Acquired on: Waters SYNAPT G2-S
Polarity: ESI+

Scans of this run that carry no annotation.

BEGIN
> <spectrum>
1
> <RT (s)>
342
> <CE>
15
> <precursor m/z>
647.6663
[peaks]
421.7613 | 1.00
631.7877 | 0.76
572.7083 | 0.61
613.6700 | 0.57
613.2964 | 0.55
362.0427 | 0.52
355.0490 | 0.43
416.9499 | 0.43
623.5797 | 0.43
444.8699 | 0.40
369.2205 | 0.38
378.2330 | 0.37
110.0717 | 0.36
363.0969 | 0.36
544.2807 | 0.36
557.7466 | 0.36
158.0937 | 0.34
488.1836 | 0.34
END

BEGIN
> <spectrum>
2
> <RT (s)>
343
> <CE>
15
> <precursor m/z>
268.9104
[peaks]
183.1025 | 1.00
153.1482 | 0.81
213.1205 | 0.78
192.8734 | 0.76
50.9248 | 0.74
110.9793 | 0.72
250.7595 | 0.67
264.2056 | 0.67
139.8650 | 0.64
178.1615 | 0.64
193.8740 | 0.60
208.8206 | 0.59
216.0850 | 0.53
115.8895 | 0.50
132.9026 | 0.48
139.0072 | 0.45
230.8772 | 0.45
71.9295 | 0.43
END

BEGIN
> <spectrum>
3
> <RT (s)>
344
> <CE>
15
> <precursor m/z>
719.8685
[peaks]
709.6196 | 1.00
560.8873 | 0.88
198.0726 | 0.78
432.5166 | 0.76
689.0931 | 0.67
355.4006 | 0.61
201.1687 | 0.58
186.7796 | 0.52
201.1221 | 0.51
315.2835 | 0.51
367.3756 | 0.51
391.0681 | 0.51
548.6705 | 0.51
636.7357 | 0.48
129.1050 | 0.45
474.7661 | 0.43
181.9308 | 0.40
286.1497 | 0.39
END

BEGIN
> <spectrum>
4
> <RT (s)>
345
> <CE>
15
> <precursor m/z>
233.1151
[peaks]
132.9055 | 1.00
133.9121 | 0.39
149.9086 | 0.37
150.9119 | 0.31
147.9132 | 0.22
150.9168 | 0.19
168.9245 | 0.13
131.9175 | 0.11
196.9191 | 0.11
167.9184 | 0.10
164.9095 | 0.09
133.1046 | 0.08
125.8916 | 0.08
157.1005 | 0.08
151.9217 | 0.08
173.9347 | 0.08
221.1130 | 0.08
191.9735 | 0.07
END

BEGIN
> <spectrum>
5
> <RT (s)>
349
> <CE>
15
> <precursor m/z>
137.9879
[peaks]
96.9624 | 1.00
END

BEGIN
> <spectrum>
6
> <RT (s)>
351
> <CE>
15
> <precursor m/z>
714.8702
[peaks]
667.3469 | 1.00
709.1772 | 1.00
709.8589 | 0.95
681.6673 | 0.92
688.9703 | 0.91
635.0906 | 0.83
688.3537 | 0.75
629.6571 | 0.57
129.1026 | 0.54
638.5620 | 0.52
704.3242 | 0.52
149.9819 | 0.49
100.0240 | 0.48
60.0206 | 0.47
428.1024 | 0.47
614.5739 | 0.47
587.6094 | 0.45
195.0319 | 0.42
END

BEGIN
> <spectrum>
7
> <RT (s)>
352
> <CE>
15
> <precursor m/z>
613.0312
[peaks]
543.6169 | 1.00
605.0976 | 0.99
531.7834 | 0.89
191.0125 | 0.64
150.0565 | 0.50
555.7815 | 0.48
209.7850 | 0.47
527.6899 | 0.47
339.0677 | 0.45
477.7657 | 0.41
242.8793 | 0.38
517.1838 | 0.36
537.4889 | 0.36
530.7668 | 0.35
394.9442 | 0.33
402.2082 | 0.33
327.1425 | 0.31
350.8094 | 0.31
END

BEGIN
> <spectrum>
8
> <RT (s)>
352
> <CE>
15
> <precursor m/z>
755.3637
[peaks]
583.6337 | 1.00
746.4032 | 0.95
715.8537 | 0.89
618.2698 | 0.87
262.7527 | 0.78
426.8159 | 0.75
386.1127 | 0.65
515.0044 | 0.62
130.0659 | 0.60
689.8079 | 0.60
487.3707 | 0.55
538.6763 | 0.55
691.1097 | 0.55
701.7073 | 0.55
213.0844 | 0.51
624.8936 | 0.51
381.1414 | 0.47
400.4783 | 0.47
END

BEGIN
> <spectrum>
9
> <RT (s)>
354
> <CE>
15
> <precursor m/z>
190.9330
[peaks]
107.0486 | 1.00
132.9046 | 0.51
96.0117 | 0.30
184.8776 | 0.29
139.0507 | 0.21
183.0786 | 0.21
135.0467 | 0.21
END

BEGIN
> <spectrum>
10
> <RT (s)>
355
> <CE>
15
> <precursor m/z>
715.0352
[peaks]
715.0294 | 1.00
712.0262 | 0.43
685.1654 | 0.43
690.5141 | 0.41
591.0800 | 0.35
412.9629 | 0.32
593.1407 | 0.32
168.9838 | 0.30
478.4680 | 0.27
468.6943 | 0.27
84.0812 | 0.26
693.6913 | 0.26
696.3636 | 0.26
152.8980 | 0.25
424.2174 | 0.24
311.1701 | 0.23
680.7708 | 0.22
424.7325 | 0.22
END

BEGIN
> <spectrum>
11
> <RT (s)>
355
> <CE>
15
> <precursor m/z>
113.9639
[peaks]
102.4160 | 1.00
84.8162 | 0.23
82.1724 | 0.22
98.5878 | 0.12
89.0402 | 0.11
70.7719 | 0.10
71.4730 | 0.10
111.9143 | 0.09
END

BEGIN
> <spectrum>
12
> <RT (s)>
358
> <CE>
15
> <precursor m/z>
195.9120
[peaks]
139.9492 | 1.00
117.9595 | 0.93
167.0715 | 0.79
183.0286 | 0.66
109.9015 | 0.61
96.9606 | 0.61
113.9629 | 0.55
136.8869 | 0.55
58.9329 | 0.52
84.9395 | 0.52
135.1163 | 0.52
166.2181 | 0.48
168.0773 | 0.48
END

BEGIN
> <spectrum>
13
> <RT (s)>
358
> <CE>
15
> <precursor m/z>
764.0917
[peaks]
727.0340 | 1.00
731.3741 | 0.93
229.9909 | 0.68
265.1262 | 0.57
726.7804 | 0.57
664.9929 | 0.50
719.1678 | 0.46
524.7938 | 0.43
670.6163 | 0.43
280.1979 | 0.42
490.1885 | 0.42
270.1606 | 0.41
271.9847 | 0.38
483.1182 | 0.38
744.6353 | 0.38
408.8491 | 0.35
720.8535 | 0.35
724.5714 | 0.35
END

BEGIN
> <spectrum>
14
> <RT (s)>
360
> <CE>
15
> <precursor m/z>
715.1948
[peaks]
715.1914 | 1.00
649.6384 | 0.52
347.1015 | 0.41
688.3448 | 0.28
687.8564 | 0.26
662.3361 | 0.24
671.8318 | 0.23
592.2549 | 0.22
709.2005 | 0.22
635.0818 | 0.22
664.8614 | 0.22
688.8440 | 0.21
333.7965 | 0.19
677.8488 | 0.18
710.7156 | 0.18
298.9848 | 0.17
183.1074 | 0.17
184.0743 | 0.17
END

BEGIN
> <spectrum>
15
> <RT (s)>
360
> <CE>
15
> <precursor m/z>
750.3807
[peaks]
750.3756 | 1.00
661.3396 | 0.74
526.0408 | 0.62
136.0760 | 0.53
668.1204 | 0.44
724.6466 | 0.44
521.6649 | 0.42
636.3104 | 0.42
670.5823 | 0.42
715.0912 | 0.42
727.1050 | 0.40
478.2363 | 0.39
600.7729 | 0.36
158.1354 | 0.36
453.2685 | 0.36
677.1750 | 0.36
438.2244 | 0.34
526.7423 | 0.33
END

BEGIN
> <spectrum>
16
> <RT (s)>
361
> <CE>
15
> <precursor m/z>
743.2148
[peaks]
364.1068 | 1.00
157.1190 | 0.70
625.3418 | 0.67
634.2676 | 0.67
690.5312 | 0.67
397.0176 | 0.65
743.2148 | 0.65
613.8448 | 0.64
573.1237 | 0.55
588.7640 | 0.52
392.7051 | 0.51
420.7014 | 0.48
70.0667 | 0.47
626.8156 | 0.47
513.1806 | 0.46
690.8989 | 0.46
134.0585 | 0.44
392.7711 | 0.42
END

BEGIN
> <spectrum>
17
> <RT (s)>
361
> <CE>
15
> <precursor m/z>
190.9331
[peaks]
135.0448 | 1.00
134.8925 | 0.76
107.0473 | 0.72
132.9016 | 0.71
111.9707 | 0.68
107.0511 | 0.62
133.1355 | 0.59
113.9641 | 0.50
83.0819 | 0.47
133.1279 | 0.46
105.0710 | 0.44
91.0545 | 0.39
68.9840 | 0.37
72.9630 | 0.37
145.0770 | 0.34
END

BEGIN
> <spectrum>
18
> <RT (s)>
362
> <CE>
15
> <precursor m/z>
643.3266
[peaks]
211.1406 | 1.00
276.1068 | 0.91
434.7455 | 0.87
120.0822 | 0.76
578.7216 | 0.76
611.8171 | 0.76
505.4172 | 0.74
524.7111 | 0.67
454.3941 | 0.61
246.1344 | 0.59
307.8676 | 0.57
473.2617 | 0.54
636.3452 | 0.54
514.2852 | 0.50
539.7001 | 0.50
405.1516 | 0.48
318.0547 | 0.43
415.9641 | 0.43
END

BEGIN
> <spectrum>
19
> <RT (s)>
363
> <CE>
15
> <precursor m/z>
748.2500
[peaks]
746.1224 | 1.00
740.0997 | 0.69
717.1020 | 0.66
723.1228 | 0.57
746.6145 | 0.52
739.9527 | 0.49
565.9468 | 0.45
746.0972 | 0.44
748.2445 | 0.44
84.0448 | 0.38
725.2411 | 0.38
737.3869 | 0.35
696.3481 | 0.34
634.5822 | 0.33
638.1030 | 0.33
634.8359 | 0.33
287.1349 | 0.32
738.6973 | 0.31
END

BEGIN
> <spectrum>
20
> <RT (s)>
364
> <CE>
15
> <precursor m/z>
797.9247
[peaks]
795.2246 | 1.00
785.4655 | 0.83
578.8824 | 0.80
136.8484 | 0.72
697.3295 | 0.64
788.9984 | 0.59
769.0604 | 0.54
504.9644 | 0.50
277.9399 | 0.50
375.1659 | 0.50
588.7969 | 0.50
734.3654 | 0.50
788.8290 | 0.50
658.1583 | 0.47
761.5858 | 0.47
547.7851 | 0.44
225.1466 | 0.37
566.5026 | 0.37
END

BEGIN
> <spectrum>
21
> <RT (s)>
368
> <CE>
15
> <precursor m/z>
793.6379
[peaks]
792.0776 | 1.00
793.6285 | 0.75
739.9741 | 0.61
693.3853 | 0.44
694.0562 | 0.40
774.3791 | 0.40
788.3810 | 0.40
788.0643 | 0.39
86.0963 | 0.36
728.3849 | 0.34
742.3845 | 0.34
791.7458 | 0.33
790.0679 | 0.32
692.7084 | 0.32
791.6357 | 0.30
723.7255 | 0.29
648.3604 | 0.27
790.7209 | 0.26
END

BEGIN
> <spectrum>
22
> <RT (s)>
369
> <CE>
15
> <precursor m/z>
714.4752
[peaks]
129.1037 | 1.00
110.0713 | 0.75
692.8765 | 0.74
714.4716 | 0.56
84.0799 | 0.53
694.0447 | 0.53
684.7147 | 0.52
624.7904 | 0.51
674.3622 | 0.48
672.3379 | 0.46
129.0675 | 0.42
709.4920 | 0.41
628.9798 | 0.38
600.6821 | 0.37
712.5267 | 0.36
575.8553 | 0.35
709.1769 | 0.34
425.1859 | 0.34
END

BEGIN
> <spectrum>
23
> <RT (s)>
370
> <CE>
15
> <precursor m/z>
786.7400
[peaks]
751.3027 | 1.00
782.1818 | 0.90
780.1234 | 0.77
450.3158 | 0.66
428.7338 | 0.65
728.9061 | 0.65
785.1804 | 0.59
634.8143 | 0.58
674.5654 | 0.51
781.0850 | 0.51
194.9068 | 0.50
784.8605 | 0.48
645.9946 | 0.47
390.1627 | 0.45
679.8105 | 0.45
251.1216 | 0.43
688.8760 | 0.42
218.0802 | 0.41
END

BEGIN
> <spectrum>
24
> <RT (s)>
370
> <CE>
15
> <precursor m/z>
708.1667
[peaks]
698.7848 | 1.00
692.4070 | 0.77
683.2675 | 0.71
614.8751 | 0.70
337.6587 | 0.65
484.2927 | 0.57
231.1277 | 0.54
304.1902 | 0.53
702.8659 | 0.52
531.7871 | 0.51
193.1410 | 0.48
344.9189 | 0.47
627.3237 | 0.40
112.0889 | 0.39
519.4272 | 0.39
107.0584 | 0.37
487.2710 | 0.36
370.0023 | 0.35
END

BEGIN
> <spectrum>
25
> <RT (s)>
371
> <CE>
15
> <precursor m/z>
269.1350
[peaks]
269.1327 | 1.00
118.0373 | 0.81
208.9294 | 0.55
228.2251 | 0.51
68.8908 | 0.50
79.1144 | 0.48
201.0236 | 0.45
194.8304 | 0.44
158.0381 | 0.41
130.0907 | 0.38
241.0980 | 0.38
243.0194 | 0.38
121.9816 | 0.35
95.0341 | 0.34
127.8708 | 0.34
184.0951 | 0.33
231.8534 | 0.32
121.0464 | 0.30
END

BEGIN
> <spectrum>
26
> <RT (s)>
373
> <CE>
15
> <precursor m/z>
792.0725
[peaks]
790.4229 | 1.00
792.0732 | 0.91
777.2329 | 0.49
110.0727 | 0.49
557.8337 | 0.47
746.7359 | 0.47
120.0783 | 0.46
779.0417 | 0.43
687.0398 | 0.38
666.5584 | 0.35
587.7715 | 0.35
702.3781 | 0.35
778.0890 | 0.34
72.0820 | 0.32
84.0822 | 0.29
567.3058 | 0.29
716.6815 | 0.29
536.2364 | 0.28
END

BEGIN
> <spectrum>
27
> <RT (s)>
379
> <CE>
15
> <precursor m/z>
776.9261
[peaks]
129.1023 | 1.00
136.0749 | 0.91
120.0807 | 0.90
110.0709 | 0.81
647.6722 | 0.63
86.0970 | 0.62
714.5335 | 0.61
732.3763 | 0.60
84.0814 | 0.58
751.7788 | 0.57
758.6668 | 0.56
758.4050 | 0.54
720.9645 | 0.54
84.0445 | 0.50
687.8484 | 0.49
768.8813 | 0.48
706.3616 | 0.47
761.2700 | 0.45
END

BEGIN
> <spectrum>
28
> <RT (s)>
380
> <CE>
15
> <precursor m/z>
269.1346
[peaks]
91.8838 | 1.00
60.9708 | 0.89
69.9360 | 0.87
115.1100 | 0.85
142.0781 | 0.77
69.9790 | 0.73
121.0396 | 0.70
117.1174 | 0.68
192.8566 | 0.67
119.1551 | 0.63
157.9863 | 0.62
52.0175 | 0.57
199.0511 | 0.50
67.0350 | 0.49
89.9737 | 0.47
148.1569 | 0.46
56.9989 | 0.46
62.0389 | 0.46
END

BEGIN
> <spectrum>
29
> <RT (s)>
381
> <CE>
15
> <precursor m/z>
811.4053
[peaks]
120.0806 | 1.00
129.1021 | 0.83
767.4464 | 0.83
809.3866 | 0.79
136.0766 | 0.75
796.0328 | 0.58
801.2988 | 0.57
702.8064 | 0.53
786.5748 | 0.51
807.4043 | 0.49
768.4009 | 0.48
634.8618 | 0.46
765.7637 | 0.46
800.0446 | 0.44
718.3113 | 0.43
622.1013 | 0.43
766.5441 | 0.42
699.5065 | 0.41
END

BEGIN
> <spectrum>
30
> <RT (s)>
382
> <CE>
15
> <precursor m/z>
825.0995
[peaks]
809.0928 | 1.00
586.6855 | 0.93
695.6715 | 0.73
600.7946 | 0.73
770.7308 | 0.64
733.1206 | 0.62
633.3427 | 0.58
811.4074 | 0.58
809.2463 | 0.56
733.9857 | 0.54
692.1513 | 0.53
692.9547 | 0.52
783.0043 | 0.51
583.2932 | 0.49
772.6808 | 0.47
768.1185 | 0.45
86.0962 | 0.44
800.0803 | 0.42
END

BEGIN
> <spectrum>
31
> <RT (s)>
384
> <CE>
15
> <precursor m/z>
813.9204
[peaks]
204.9148 | 1.00
55.0054 | 0.99
76.0994 | 0.81
156.0774 | 0.79
116.1182 | 0.77
99.9329 | 0.74
88.0874 | 0.69
72.0851 | 0.68
78.0007 | 0.66
61.0618 | 0.61
94.0568 | 0.59
120.0809 | 0.58
77.0634 | 0.52
315.9583 | 0.51
86.0420 | 0.50
102.9366 | 0.50
91.1222 | 0.49
803.0367 | 0.48
END

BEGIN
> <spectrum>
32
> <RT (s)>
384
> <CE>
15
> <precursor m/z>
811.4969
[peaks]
778.3893 | 1.00
702.7746 | 0.92
742.9719 | 0.79
136.0753 | 0.78
766.0848 | 0.71
110.0710 | 0.68
760.8033 | 0.68
796.9200 | 0.67
775.3917 | 0.63
754.7942 | 0.62
793.3378 | 0.61
120.0790 | 0.61
84.0447 | 0.56
551.9341 | 0.55
740.2258 | 0.55
784.8906 | 0.52
120.0838 | 0.51
809.9313 | 0.51
END

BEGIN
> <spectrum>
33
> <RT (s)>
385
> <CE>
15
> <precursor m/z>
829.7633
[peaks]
798.0684 | 1.00
720.2798 | 0.92
780.8111 | 0.91
808.5163 | 0.89
828.2493 | 0.79
674.2317 | 0.71
824.0983 | 0.70
824.7734 | 0.70
136.0736 | 0.70
798.4444 | 0.70
807.5550 | 0.67
723.3608 | 0.66
704.8181 | 0.66
774.7712 | 0.66
705.4976 | 0.63
659.4446 | 0.59
646.3701 | 0.58
814.9198 | 0.57
END

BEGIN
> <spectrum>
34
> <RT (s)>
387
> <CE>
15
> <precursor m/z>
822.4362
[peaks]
129.1025 | 1.00
515.5693 | 0.87
634.8333 | 0.87
186.1249 | 0.79
604.6855 | 0.69
702.0302 | 0.66
120.0801 | 0.64
701.8348 | 0.62
695.2137 | 0.59
515.7631 | 0.58
688.8493 | 0.53
809.5507 | 0.49
740.3433 | 0.47
817.4556 | 0.47
686.3810 | 0.46
600.1616 | 0.45
84.0465 | 0.45
784.3666 | 0.43
END

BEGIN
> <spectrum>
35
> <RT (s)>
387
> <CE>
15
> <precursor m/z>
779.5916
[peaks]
613.7947 | 1.00
503.2281 | 0.73
606.1295 | 0.72
749.9335 | 0.64
776.0178 | 0.58
155.0797 | 0.57
703.8315 | 0.55
683.6620 | 0.53
219.1126 | 0.52
437.2472 | 0.50
681.6998 | 0.48
437.4284 | 0.45
209.1023 | 0.42
385.0978 | 0.42
86.0985 | 0.39
547.8300 | 0.39
95.0606 | 0.39
373.8757 | 0.39
END

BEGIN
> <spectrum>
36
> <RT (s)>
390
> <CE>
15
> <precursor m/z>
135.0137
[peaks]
109.0111 | 1.00
135.0146 | 0.95
108.0035 | 0.17
109.0438 | 0.14
88.0221 | 0.12
91.0555 | 0.12
96.9606 | 0.11
100.0189 | 0.11
END

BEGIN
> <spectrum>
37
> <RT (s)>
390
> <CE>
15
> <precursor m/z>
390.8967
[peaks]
149.0240 | 1.00
223.9075 | 0.89
229.0947 | 0.87
224.9210 | 0.86
197.9113 | 0.83
188.8608 | 0.65
285.2536 | 0.64
366.3161 | 0.53
261.8280 | 0.52
266.1765 | 0.50
171.1452 | 0.48
157.9671 | 0.48
223.9164 | 0.47
324.7545 | 0.47
206.0031 | 0.43
189.0896 | 0.42
65.0405 | 0.41
239.9251 | 0.41
END

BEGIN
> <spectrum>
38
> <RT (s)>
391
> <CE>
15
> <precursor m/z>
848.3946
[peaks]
816.6965 | 1.00
784.6830 | 0.98
797.9539 | 0.86
775.8304 | 0.78
715.2177 | 0.77
791.2279 | 0.74
86.0980 | 0.73
833.3884 | 0.72
777.4170 | 0.67
727.8142 | 0.67
808.0167 | 0.67
786.1212 | 0.65
136.0752 | 0.63
120.0801 | 0.62
837.3381 | 0.62
846.8750 | 0.60
759.0970 | 0.58
819.4153 | 0.57
END

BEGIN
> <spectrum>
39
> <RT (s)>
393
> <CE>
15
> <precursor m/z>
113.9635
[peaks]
84.8823 | 1.00
105.3372 | 0.39
83.3649 | 0.25
56.3711 | 0.23
99.3073 | 0.23
END

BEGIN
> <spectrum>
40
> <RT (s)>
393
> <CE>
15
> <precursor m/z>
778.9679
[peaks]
73.9586 | 1.00
696.1815 | 0.74
740.2222 | 0.65
640.5787 | 0.52
690.8740 | 0.41
715.2706 | 0.32
110.0711 | 0.32
746.8640 | 0.32
692.0043 | 0.29
416.2132 | 0.28
671.2842 | 0.24
775.2415 | 0.24
663.9763 | 0.23
195.0924 | 0.23
713.4413 | 0.22
723.0537 | 0.22
663.9932 | 0.21
753.3804 | 0.21
END

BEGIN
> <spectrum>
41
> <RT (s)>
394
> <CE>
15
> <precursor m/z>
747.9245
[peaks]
167.1408 | 1.00
245.8634 | 0.55
739.6894 | 0.37
726.1140 | 0.28
413.8205 | 0.25
129.1017 | 0.25
620.1987 | 0.24
746.3688 | 0.24
740.2315 | 0.20
733.1142 | 0.19
86.0973 | 0.19
738.5543 | 0.18
678.3469 | 0.16
515.7955 | 0.16
601.9865 | 0.15
635.5826 | 0.15
466.7305 | 0.15
554.9377 | 0.14
END

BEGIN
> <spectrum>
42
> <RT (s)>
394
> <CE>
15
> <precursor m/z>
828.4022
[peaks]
787.2369 | 1.00
797.7695 | 0.92
755.4265 | 0.74
664.3677 | 0.66
787.7544 | 0.52
820.2728 | 0.51
235.0812 | 0.45
790.2654 | 0.45
764.3514 | 0.42
790.7552 | 0.38
695.3422 | 0.38
602.2877 | 0.37
783.0440 | 0.37
662.8067 | 0.33
692.5042 | 0.33
809.2227 | 0.32
752.3867 | 0.30
767.3419 | 0.28
END

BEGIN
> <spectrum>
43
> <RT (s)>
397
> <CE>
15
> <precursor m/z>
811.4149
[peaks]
68.0312 | 1.00
79.8978 | 1.00
117.8835 | 0.86
56.9874 | 0.85
106.9975 | 0.82
782.1546 | 0.77
808.8451 | 0.68
64.9290 | 0.62
88.1129 | 0.62
262.9672 | 0.61
128.1659 | 0.53
765.8624 | 0.52
336.6700 | 0.48
192.1822 | 0.47
84.0806 | 0.47
75.0371 | 0.46
210.2625 | 0.46
54.9285 | 0.44
END

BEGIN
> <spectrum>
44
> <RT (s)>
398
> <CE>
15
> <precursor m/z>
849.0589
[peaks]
825.9302 | 1.00
728.5802 | 0.94
129.1016 | 0.93
110.0726 | 0.92
784.4011 | 0.90
836.4453 | 0.89
703.5634 | 0.83
798.1357 | 0.83
772.2190 | 0.76
785.6339 | 0.72
783.5449 | 0.68
628.3752 | 0.67
700.0983 | 0.66
678.7245 | 0.60
762.0284 | 0.59
671.5476 | 0.58
680.8375 | 0.58
692.7692 | 0.57
END

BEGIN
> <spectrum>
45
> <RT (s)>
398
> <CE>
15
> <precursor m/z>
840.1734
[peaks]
727.7456 | 1.00
628.9560 | 0.92
533.2897 | 0.87
237.0472 | 0.84
824.1400 | 0.83
84.0814 | 0.78
580.8305 | 0.64
783.5997 | 0.62
668.8331 | 0.61
482.7615 | 0.58
538.2562 | 0.58
831.1368 | 0.58
746.7612 | 0.57
389.2180 | 0.52
121.0302 | 0.49
790.7928 | 0.48
799.3509 | 0.47
95.0628 | 0.45
END

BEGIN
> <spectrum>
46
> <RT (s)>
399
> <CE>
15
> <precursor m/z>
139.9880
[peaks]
98.9637 | 1.00
END

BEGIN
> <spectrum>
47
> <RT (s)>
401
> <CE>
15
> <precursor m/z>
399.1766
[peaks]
62.0668 | 1.00
399.1775 | 0.91
63.0330 | 0.44
85.0634 | 0.34
156.9991 | 0.24
73.9603 | 0.23
121.8629 | 0.21
135.1117 | 0.21
75.9394 | 0.20
66.9823 | 0.20
196.9432 | 0.20
121.0136 | 0.18
69.9288 | 0.17
212.0657 | 0.17
60.0839 | 0.15
88.8749 | 0.15
314.9514 | 0.14
183.8025 | 0.13
END

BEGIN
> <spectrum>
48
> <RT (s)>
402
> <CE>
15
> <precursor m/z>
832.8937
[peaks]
671.0276 | 1.00
765.4401 | 0.92
793.2634 | 0.91
530.7462 | 0.87
809.4194 | 0.74
801.0543 | 0.71
769.4096 | 0.68
689.9167 | 0.64
815.7100 | 0.62
749.7921 | 0.61
800.4149 | 0.61
482.2668 | 0.58
729.6974 | 0.58
224.9551 | 0.55
830.7900 | 0.55
719.3555 | 0.52
130.0513 | 0.51
807.7286 | 0.49
END

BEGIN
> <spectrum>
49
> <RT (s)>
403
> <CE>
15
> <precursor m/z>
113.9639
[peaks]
52.1832 | 1.00
109.0019 | 0.57
END

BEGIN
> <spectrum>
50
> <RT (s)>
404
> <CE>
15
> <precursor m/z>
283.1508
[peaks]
86.9405 | 1.00
283.1536 | 0.98
57.0262 | 0.81
56.9836 | 0.80
129.8465 | 0.77
51.9387 | 0.71
84.9868 | 0.68
70.9315 | 0.67
88.9174 | 0.54
74.9822 | 0.46
69.9867 | 0.45
176.1763 | 0.45
128.8358 | 0.43
68.9945 | 0.43
82.9540 | 0.42
54.0611 | 0.40
66.8938 | 0.37
55.9844 | 0.35
END

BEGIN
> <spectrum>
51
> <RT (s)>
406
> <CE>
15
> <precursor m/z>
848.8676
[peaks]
834.8918 | 1.00
120.0811 | 0.87
765.7228 | 0.81
827.0056 | 0.79
799.0349 | 0.78
121.0836 | 0.72
793.9722 | 0.71
86.0964 | 0.70
838.0906 | 0.67
835.5709 | 0.65
834.5831 | 0.64
639.8484 | 0.59
699.8726 | 0.59
580.4094 | 0.58
806.3835 | 0.57
813.9013 | 0.56
84.0460 | 0.54
765.3568 | 0.52
END

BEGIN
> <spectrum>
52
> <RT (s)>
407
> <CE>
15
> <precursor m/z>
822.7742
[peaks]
800.3972 | 1.00
702.6048 | 0.93
222.1225 | 0.88
86.0975 | 0.82
129.1025 | 0.77
72.0719 | 0.62
652.7256 | 0.62
120.0798 | 0.61
669.0245 | 0.59
797.0834 | 0.59
598.3260 | 0.58
624.8253 | 0.56
546.9138 | 0.55
84.0455 | 0.52
785.8956 | 0.50
765.1389 | 0.48
779.3627 | 0.48
142.0661 | 0.47
END

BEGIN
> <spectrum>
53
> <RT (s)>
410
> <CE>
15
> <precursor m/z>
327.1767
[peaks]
209.8739 | 1.00
327.1760 | 0.65
209.8698 | 0.43
175.7956 | 0.26
202.2535 | 0.24
256.1427 | 0.17
82.0760 | 0.15
227.8820 | 0.12
269.1436 | 0.12
292.0391 | 0.12
310.1841 | 0.12
245.8812 | 0.11
153.0708 | 0.11
227.8704 | 0.10
151.0511 | 0.10
182.1009 | 0.09
210.8724 | 0.09
215.8884 | 0.09
END

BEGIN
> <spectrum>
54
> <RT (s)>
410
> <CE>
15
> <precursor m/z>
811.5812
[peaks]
254.8961 | 1.00
223.1651 | 0.31
729.6413 | 0.17
184.0716 | 0.15
707.7653 | 0.15
769.3972 | 0.14
438.1855 | 0.14
799.2180 | 0.12
766.3878 | 0.11
765.3195 | 0.10
784.2240 | 0.10
718.9833 | 0.09
774.3876 | 0.09
807.0546 | 0.09
481.6628 | 0.08
129.1023 | 0.08
169.1309 | 0.08
582.3076 | 0.08
END

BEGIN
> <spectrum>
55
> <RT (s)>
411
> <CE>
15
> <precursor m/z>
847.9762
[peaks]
843.0574 | 1.00
801.6341 | 0.98
831.4246 | 0.92
788.8895 | 0.81
812.5872 | 0.78
723.5871 | 0.67
781.3935 | 0.59
788.5529 | 0.59
84.0458 | 0.58
226.1183 | 0.56
603.2972 | 0.54
739.5779 | 0.53
666.7651 | 0.52
760.1085 | 0.52
110.0729 | 0.52
120.0789 | 0.42
669.5181 | 0.40
130.0484 | 0.39
END

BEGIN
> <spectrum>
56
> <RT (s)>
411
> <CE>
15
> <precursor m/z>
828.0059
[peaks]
84.0434 | 1.00
691.8994 | 0.98
777.4037 | 0.77
84.0809 | 0.69
773.2059 | 0.59
805.5449 | 0.59
707.9792 | 0.56
824.1664 | 0.56
226.0782 | 0.55
703.8434 | 0.53
730.6237 | 0.51
717.3328 | 0.49
119.1231 | 0.45
671.8008 | 0.45
765.9794 | 0.42
567.2215 | 0.41
682.5624 | 0.41
790.2520 | 0.41
END

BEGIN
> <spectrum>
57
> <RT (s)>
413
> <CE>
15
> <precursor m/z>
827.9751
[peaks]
300.2557 | 1.00
822.5065 | 1.00
790.6511 | 0.83
70.0677 | 0.45
814.0861 | 0.44
626.3036 | 0.41
737.9482 | 0.41
760.5358 | 0.40
794.3760 | 0.36
823.9114 | 0.36
184.9086 | 0.34
708.7849 | 0.34
687.5798 | 0.33
350.6740 | 0.33
757.7811 | 0.33
756.7141 | 0.32
824.3979 | 0.32
439.2091 | 0.31
END

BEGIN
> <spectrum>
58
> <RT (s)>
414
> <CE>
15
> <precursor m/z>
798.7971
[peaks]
744.6570 | 1.00
649.7891 | 0.77
111.0894 | 0.70
792.1821 | 0.66
731.8546 | 0.58
757.6666 | 0.55
471.7848 | 0.55
703.8738 | 0.52
673.7843 | 0.52
542.5861 | 0.49
748.8819 | 0.48
778.8680 | 0.48
409.1928 | 0.46
762.2307 | 0.46
393.2211 | 0.45
722.0673 | 0.43
739.3329 | 0.42
710.3642 | 0.39
END

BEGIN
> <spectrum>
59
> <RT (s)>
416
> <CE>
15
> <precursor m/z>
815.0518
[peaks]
749.0364 | 1.00
795.8954 | 1.00
239.1171 | 0.96
184.0768 | 0.79
360.1238 | 0.77
70.0646 | 0.76
420.9760 | 0.72
574.7100 | 0.69
478.1561 | 0.68
813.4672 | 0.68
809.7476 | 0.67
664.8350 | 0.63
636.3149 | 0.60
750.8287 | 0.59
281.0960 | 0.56
472.2510 | 0.54
110.0724 | 0.53
207.1642 | 0.53
END

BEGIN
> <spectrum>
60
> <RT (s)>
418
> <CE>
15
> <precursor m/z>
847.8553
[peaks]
798.1721 | 1.00
91.0529 | 0.75
798.7407 | 0.48
70.8768 | 0.47
841.8638 | 0.40
837.3245 | 0.35
807.3815 | 0.32
722.2320 | 0.31
194.7803 | 0.29
706.9822 | 0.29
790.0574 | 0.26
74.0054 | 0.26
813.6849 | 0.25
808.4734 | 0.24
197.9720 | 0.23
839.6407 | 0.22
767.8117 | 0.22
824.0526 | 0.21
END

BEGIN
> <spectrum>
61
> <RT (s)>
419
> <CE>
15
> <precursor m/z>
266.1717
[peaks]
156.8897 | 1.00
154.8968 | 0.67
152.9200 | 0.30
173.0732 | 0.30
166.1195 | 0.28
228.1222 | 0.27
266.1741 | 0.25
135.0163 | 0.24
155.0796 | 0.20
206.8654 | 0.20
132.9036 | 0.18
136.8800 | 0.17
182.1136 | 0.16
167.9452 | 0.16
240.1742 | 0.16
102.0364 | 0.15
139.8622 | 0.14
203.8401 | 0.14
END

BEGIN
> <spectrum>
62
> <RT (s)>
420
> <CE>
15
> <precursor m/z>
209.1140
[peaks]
149.9037 | 1.00
167.9172 | 0.47
123.0460 | 0.39
72.9377 | 0.30
84.9609 | 0.30
165.0702 | 0.29
144.0902 | 0.24
181.0062 | 0.24
115.0562 | 0.24
128.0612 | 0.23
149.0272 | 0.22
179.0621 | 0.22
142.0782 | 0.21
152.9768 | 0.21
170.0939 | 0.21
100.9565 | 0.21
117.9601 | 0.21
109.0090 | 0.19
END

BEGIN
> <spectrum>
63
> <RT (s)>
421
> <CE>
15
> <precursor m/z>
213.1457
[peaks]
79.9926 | 1.00
76.0947 | 0.61
71.9135 | 0.51
120.1535 | 0.39
85.9902 | 0.37
56.0218 | 0.36
126.9383 | 0.35
133.0728 | 0.35
160.8286 | 0.34
73.0177 | 0.34
70.0750 | 0.31
118.9845 | 0.31
192.7673 | 0.30
126.8973 | 0.29
81.8774 | 0.28
201.1422 | 0.28
115.9215 | 0.27
132.0279 | 0.26
END

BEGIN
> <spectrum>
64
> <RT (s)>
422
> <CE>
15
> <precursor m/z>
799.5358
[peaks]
751.2208 | 1.00
796.9620 | 0.95
136.0757 | 0.73
420.6855 | 0.55
797.8992 | 0.55
754.4008 | 0.55
451.8640 | 0.49
759.3956 | 0.47
700.3119 | 0.46
780.9403 | 0.45
279.1451 | 0.44
795.7501 | 0.44
589.2932 | 0.41
255.1476 | 0.40
532.2661 | 0.37
237.2195 | 0.36
185.0556 | 0.35
778.9806 | 0.35
END

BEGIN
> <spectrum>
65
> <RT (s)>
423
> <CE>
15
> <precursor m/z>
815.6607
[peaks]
432.4789 | 1.00
538.9194 | 0.84
563.3131 | 0.83
457.6992 | 0.78
594.6827 | 0.66
786.1621 | 0.66
626.5734 | 0.65
721.6265 | 0.64
675.0894 | 0.63
669.0963 | 0.58
275.1013 | 0.54
419.0676 | 0.53
612.9053 | 0.48
788.4032 | 0.48
733.4741 | 0.45
232.1138 | 0.44
788.9255 | 0.44
798.7694 | 0.44
END

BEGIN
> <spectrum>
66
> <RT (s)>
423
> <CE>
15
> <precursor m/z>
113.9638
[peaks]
52.7695 | 1.00
END

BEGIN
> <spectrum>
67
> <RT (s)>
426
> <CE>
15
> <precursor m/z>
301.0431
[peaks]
101.9325 | 1.00
121.1611 | 0.90
50.0405 | 0.88
88.0205 | 0.43
116.1066 | 0.38
90.0563 | 0.36
58.0140 | 0.35
89.9676 | 0.34
173.1130 | 0.33
71.0485 | 0.32
124.8724 | 0.28
224.9497 | 0.27
117.0200 | 0.25
69.9491 | 0.23
209.8696 | 0.23
85.0462 | 0.20
112.0130 | 0.19
60.0312 | 0.19
END

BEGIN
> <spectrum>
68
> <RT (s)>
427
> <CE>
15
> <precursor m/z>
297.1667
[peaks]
297.1662 | 1.00
172.8944 | 0.17
160.8583 | 0.14
204.0401 | 0.03
149.9073 | 0.02
88.0202 | 0.02
197.1193 | 0.02
266.0499 | 0.02
201.1648 | 0.02
174.8641 | 0.02
218.8303 | 0.02
173.1028 | 0.01
225.0224 | 0.01
231.8609 | 0.01
123.9935 | 0.01
251.8801 | 0.01
264.1369 | 0.01
180.8684 | 0.01
END

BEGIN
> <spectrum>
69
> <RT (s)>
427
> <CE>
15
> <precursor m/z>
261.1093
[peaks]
132.9083 | 1.00
198.1424 | 0.71
151.9254 | 0.69
167.0718 | 0.60
140.0612 | 0.56
151.0763 | 0.51
192.0975 | 0.47
170.9348 | 0.37
93.0667 | 0.35
258.0641 | 0.31
131.9430 | 0.29
161.1360 | 0.29
136.9686 | 0.28
261.1100 | 0.28
167.0817 | 0.26
167.9926 | 0.26
192.0921 | 0.23
133.9069 | 0.22
END

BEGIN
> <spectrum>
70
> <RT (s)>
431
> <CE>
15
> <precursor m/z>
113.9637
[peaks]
79.3381 | 1.00
102.9538 | 0.86
END

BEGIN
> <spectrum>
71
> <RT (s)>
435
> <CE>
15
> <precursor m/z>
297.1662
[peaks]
194.1084 | 1.00
255.0712 | 0.97
173.8766 | 0.89
219.9543 | 0.78
174.8607 | 0.76
227.8881 | 0.76
242.9835 | 0.76
160.0783 | 0.75
196.9918 | 0.70
177.9312 | 0.68
147.0855 | 0.65
56.9643 | 0.61
167.8636 | 0.59
189.1137 | 0.56
207.9201 | 0.54
102.0360 | 0.51
124.8779 | 0.51
211.8915 | 0.51
END

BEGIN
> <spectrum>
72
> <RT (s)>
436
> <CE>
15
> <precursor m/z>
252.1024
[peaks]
95.0511 | 1.00
179.0545 | 0.55
214.0852 | 0.53
135.1155 | 0.47
171.0135 | 0.47
194.9801 | 0.47
110.9721 | 0.45
212.0975 | 0.43
171.0343 | 0.42
133.9028 | 0.40
116.9347 | 0.39
109.1024 | 0.38
166.0535 | 0.38
121.0768 | 0.36
173.0649 | 0.36
149.9082 | 0.34
107.0682 | 0.30
170.0924 | 0.30
END

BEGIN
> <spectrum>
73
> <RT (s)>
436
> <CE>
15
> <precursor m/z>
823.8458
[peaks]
819.4774 | 1.00
703.3638 | 0.92
226.1166 | 0.82
509.3623 | 0.79
665.2139 | 0.68
570.9443 | 0.67
646.6289 | 0.66
782.7905 | 0.59
715.6790 | 0.58
434.6910 | 0.57
813.4720 | 0.57
455.1672 | 0.55
184.1106 | 0.54
683.9503 | 0.54
120.0843 | 0.51
667.3082 | 0.51
804.7594 | 0.51
628.3323 | 0.47
END

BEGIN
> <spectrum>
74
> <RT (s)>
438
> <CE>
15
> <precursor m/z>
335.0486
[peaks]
84.8953 | 1.00
91.8843 | 0.66
57.0138 | 0.50
80.9163 | 0.46
122.9252 | 0.43
72.9206 | 0.42
69.0652 | 0.42
54.9330 | 0.35
246.2122 | 0.30
113.8475 | 0.28
132.0981 | 0.28
146.0847 | 0.27
178.0529 | 0.27
72.0803 | 0.27
295.3417 | 0.24
52.9762 | 0.23
84.9631 | 0.23
122.8438 | 0.23
END
